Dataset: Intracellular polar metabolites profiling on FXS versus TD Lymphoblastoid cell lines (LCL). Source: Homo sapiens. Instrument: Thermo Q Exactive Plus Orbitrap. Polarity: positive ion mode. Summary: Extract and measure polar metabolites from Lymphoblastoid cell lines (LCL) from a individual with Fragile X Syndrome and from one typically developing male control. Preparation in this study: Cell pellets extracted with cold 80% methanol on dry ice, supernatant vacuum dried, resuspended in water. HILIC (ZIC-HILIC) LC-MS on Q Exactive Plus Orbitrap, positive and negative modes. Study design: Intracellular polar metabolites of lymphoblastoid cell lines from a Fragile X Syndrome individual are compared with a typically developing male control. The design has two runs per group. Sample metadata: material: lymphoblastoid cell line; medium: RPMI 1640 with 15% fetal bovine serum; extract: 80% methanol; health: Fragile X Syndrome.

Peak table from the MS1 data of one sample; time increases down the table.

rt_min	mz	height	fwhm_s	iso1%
1.84	902.574	1.9e5	9	56
1.84	762.529	1.7e5	9	-
1.84	812.544	1.3e5	9	-
1.84	532.354	1.0e5	10	-
1.84	575.503	9.4e4	6	-
1.86	801.552	3.3e5	9	59
1.86	629.550	3.2e5	9	54
1.86	219.174	2.6e5	9	-
1.86	702.213	2.4e5	9	-
1.86	625.519	2.4e5	9	39
1.86	698.498	2.0e5	7	56
1.86	788.544	1.9e5	10	-
1.86	703.214	1.9e5	7	50
1.86	776.231	1.7e5	7	65
1.86	629.195	1.6e5	6	-
1.86	504.323	1.4e5	9	-
1.86	880.590	1.3e5	9	50
1.86	599.503	8.9e4	7	-
1.89	776.556	2.2e5	13	57
1.89	628.194	2.0e5	10	-
1.89	554.176	1.8e5	7	44
1.89	774.543	1.7e5	10	40
1.89	81.393	1.7e5	13	-
1.89	540.535	1.6e5	6	-
1.89	850.251	1.4e5	7	75
1.89	654.331	1.3e5	9	-
1.89	764.522	1.3e5	11	58
1.89	371.101	1.1e5	7	-
1.89	630.193	1.0e5	6	-
1.89	924.269	9.6e4	6	-
1.89	882.603	8.3e4	7	-
1.89	531.408	8.1e4	9	-
1.89	73.717	6.8e4	6	-
1.91	726.542	3.0e5	14	36
1.91	794.567	2.4e5	16	44
1.91	778.572	2.1e5	13	-
1.91	740.522	1.9e5	11	52
1.91	818.605	1.7e5	20	-
1.91	742.537	1.5e5	20	-
1.91	700.572	1.5e5	9	-
1.91	722.511	1.1e5	9	-
1.91	728.557	9.3e4	24	-
1.91	648.629	8.8e4	9	-
1.93	299.258	3.0e5	13	-
1.93	466.175	2.8e5	10	-
1.93	208.170	2.7e5	11	-
1.93	436.342	2.5e5	11	-
1.93	820.620	2.0e5	17	-
1.93	360.274	1.9e5	7	-
1.93	716.522	1.8e5	14	-
1.93	702.541	1.8e5	29	-
1.93	798.598	1.7e5	19	-
1.93	84.285	1.6e5	16	-
1.93	191.143	1.5e5	10	-
1.93	198.185	1.4e5	10	-
1.93	822.634	1.2e5	29	-
1.93	690.508	1.2e5	14	-
1.93	728.521	1.2e5	7	-
1.93	449.148	1.2e5	7	-
1.93	163.148	8.9e4	7	-
1.93	87.176	8.5e4	7	-
1.96	277.179	3.2e5	10	-
1.96	209.154	3.0e5	13	-
1.96	293.191	1.7e5	13	-
1.96	354.336	1.6e5	10	-
1.96	173.132	1.4e5	9	-
1.96	444.332	1.1e5	9	-
1.96	86.952	7.9e4	6	-
1.96	84.396	7.2e4	10	-
1.98	505.411	3.2e5	23	-
1.98	369.351	2.7e5	13	-
1.98	352.321	2.6e5	11	-
1.98	330.227	1.6e5	9	-
1.98	81.506	1.6e5	17	-
1.98	336.326	1.5e5	11	-
1.98	358.222	1.3e5	9	-
1.98	378.212	1.3e5	6	-
1.98	271.226	1.3e5	16	-
1.98	819.608	1.1e5	9	-
1.98	342.227	8.7e4	9	-
2.00	184.073	3.1e5	23	-
2.00	113.060	3.1e5	13	-
2.00	318.191	2.9e5	13	-
2.00	309.169	2.7e5	10	-
2.00	135.080	2.6e5	11	-
2.00	285.205	2.5e5	6	-
2.00	78.504	2.2e5	19	-
2.00	309.206	2.1e5	14	-
2.00	356.279	1.9e5	11	-
2.00	87.400	1.9e5	24	-
2.00	400.305	1.6e5	13	-
2.00	742.573	1.4e5	19	-
2.00	821.624	1.4e5	13	-
2.00	84.508	1.3e5	22	-
2.00	332.279	1.3e5	10	-
2.00	400.232	1.1e5	7	-
2.00	664.527	9.3e4	7	-
2.00	90.066	8.5e4	9	-
2.03	302.232	3.4e5	10	-
2.03	118.065	2.8e5	14	-
2.03	344.243	2.7e5	11	-
2.03	344.206	2.6e5	11	-
2.03	265.180	2.5e5	10	-
2.03	84.620	2.4e5	17	-
2.03	430.203	2.2e5	9	-
2.03	281.174	2.1e5	13	-
2.03	401.253	2.1e5	9	-
2.03	360.310	2.1e5	6	-
2.03	692.523	2.0e5	16	-
2.03	237.112	2.0e5	9	-
2.03	458.234	2.0e5	9	-
2.03	281.102	1.9e5	7	-
2.03	327.216	1.8e5	13	-
2.03	246.152	1.7e5	7	-
2.03	209.117	1.7e5	13	-
2.03	346.222	1.7e5	19	-
2.03	383.242	1.7e5	10	-
2.03	299.185	1.7e5	13	-
2.03	123.117	1.6e5	19	-
2.03	395.242	1.6e5	11	-
2.03	448.291	1.4e5	13	-
2.03	434.275	1.4e5	10	-
2.03	796.583	1.4e5	23	76
2.03	255.122	1.4e5	6	-
2.03	334.186	1.2e5	10	-
2.03	249.185	1.1e5	7	-
2.03	81.730	1.1e5	27	-
2.03	87.511	9.9e4	22	-
2.03	326.196	9.6e4	9	-
2.03	358.258	8.7e4	7	-
2.03	78.615	8.6e4	13	-
2.05	269.211	2.9e5	13	-
2.05	195.138	2.7e5	13	-
2.05	411.237	2.5e5	13	-
2.05	369.169	2.4e5	9	-
2.05	269.175	2.2e5	9	-
2.05	181.122	2.0e5	9	-
2.05	360.238	1.8e5	16	-
2.05	121.101	1.6e5	23	-
2.05	253.179	1.6e5	13	-
2.05	418.279	1.6e5	9	-
2.05	139.112	1.4e5	23	-
2.05	431.206	1.1e5	7	-
2.05	325.201	1.1e5	22	-
2.05	258.170	9.8e4	11	-
2.05	801.619	9.5e4	24	-
2.08	311.221	3.2e5	11	-
2.08	272.185	2.6e5	17	-
2.08	316.212	2.5e5	11	-
2.08	97.065	2.5e5	20	-
2.08	401.159	2.4e5	10	-
2.08	298.186	1.9e5	10	-
2.08	183.078	1.6e5	9	-
2.08	78.174	1.6e5	7	-
2.08	267.159	1.5e5	17	-
2.08	119.049	1.4e5	10	-
2.08	297.169	1.4e5	11	-
2.08	314.196	1.3e5	11	-
2.08	137.096	1.3e5	29	-
2.08	99.081	1.3e5	13	-
2.08	290.196	1.3e5	14	-
2.08	101.060	1.0e5	22	-
2.08	151.112	9.3e4	35	-
2.08	288.180	8.8e4	13	-
2.10	721.556	3.0e5	20	-
2.10	448.233	2.9e5	11	-
2.10	772.620	2.7e5	29	45
2.10	748.581	2.7e5	30	52
2.10	95.086	2.6e5	26	-
2.10	81.618	2.5e5	26	-
2.10	701.557	2.3e5	13	-
2.10	521.512	2.2e5	6	-
2.10	274.165	2.1e5	7	-
2.10	300.217	2.1e5	13	-
2.10	254.159	2.0e5	7	-
2.10	689.559	1.7e5	11	-
2.10	675.543	1.6e5	14	-
2.10	288.253	1.6e5	10	-
2.10	461.348	1.5e5	22	-
2.10	153.091	1.4e5	16	-
2.10	754.536	1.3e5	24	-
2.10	213.148	1.2e5	19	-
2.10	141.091	1.2e5	27	-
2.10	229.180	1.2e5	17	-
2.10	262.165	1.2e5	13	-
2.10	125.096	1.2e5	23	-
2.10	87.623	1.2e5	30	-
2.10	239.128	1.1e5	22	-
2.10	139.075	1.0e5	26	-
2.10	79.841	9.6e4	17	-
2.10	133.101	9.1e4	50	-
2.10	80.065	9.0e4	20	-
2.12	312.238	3.4e5	12	-
2.12	100.076	3.4e5	14	-
2.12	331.175	3.1e5	10	-
2.12	144.102	2.8e5	10	-
2.12	341.316	2.8e5	17	-
2.12	109.101	2.8e5	24	-
2.12	241.178	2.6e5	12	-
2.12	420.201	2.4e5	13	-
